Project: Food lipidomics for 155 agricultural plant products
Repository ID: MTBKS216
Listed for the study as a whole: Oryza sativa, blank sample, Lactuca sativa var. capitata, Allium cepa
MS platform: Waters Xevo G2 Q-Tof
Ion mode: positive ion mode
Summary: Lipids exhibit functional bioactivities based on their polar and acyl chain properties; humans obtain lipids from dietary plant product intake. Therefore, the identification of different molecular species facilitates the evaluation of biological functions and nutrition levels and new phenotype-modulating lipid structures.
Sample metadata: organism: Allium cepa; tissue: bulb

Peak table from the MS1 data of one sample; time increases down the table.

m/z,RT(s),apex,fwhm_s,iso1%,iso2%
190.956,62,6.3e2,6,-,-
498.909,62,3.0e2,2,-,-
147.030,62,4.7e2,4,-,-
217.018,62,3.5e2,7,-,-
307.029,62,3.0e2,3,-,-
175.074,63,4.5e2,4,-,-
566.980,63,4.7e2,1,-,-
187.137,63,3.8e2,2,-,-
118.082,63,4.2e2,2,-,-
161.010,64,4.0e2,2,-,-
143.001,64,3.8e2,2,-,-
420.958,64,6.5e2,2,-,-
182.990,64,5.9e2,3,-,-
376.905,64,2.8e2,3,-,-
170.129,64,6.0e2,3,-,-
237.019,64,4.7e2,2,-,-
386.970,64,3.1e2,2,-,-
498.898,64,5.0e2,5,-,-
194.994,64,4.7e2,1,-,-
258.941,64,4.6e2,3,-,-
138.952,64,2.8e2,2,-,-
203.055,65,9.4e2,9,-,-
432.950,65,2.8e2,2,-,-
144.981,65,8.4e2,6,-,-
551.001,65,7.1e2,4,-,-
496.894,65,6.1e2,3,-,-
163.022,65,5.4e2,4,-,-
176.979,65,4.2e2,2,-,-
118.088,65,3.3e2,4,-,-
374.920,65,3.2e2,3,-,-
210.974,65,6.0e2,3,-,-
452.930,65,4.8e2,2,-,-
203.058,66,7.3e2,2,-,-
170.127,66,5.7e2,5,-,-
280.964,66,4.6e2,2,-,-
171.146,66,4.0e2,3,-,-
609.071,66,3.8e2,2,-,-
498.919,66,3.4e2,2,-,-
274.916,66,4.7e2,2,-,-
338.998,66,4.7e2,3,-,-
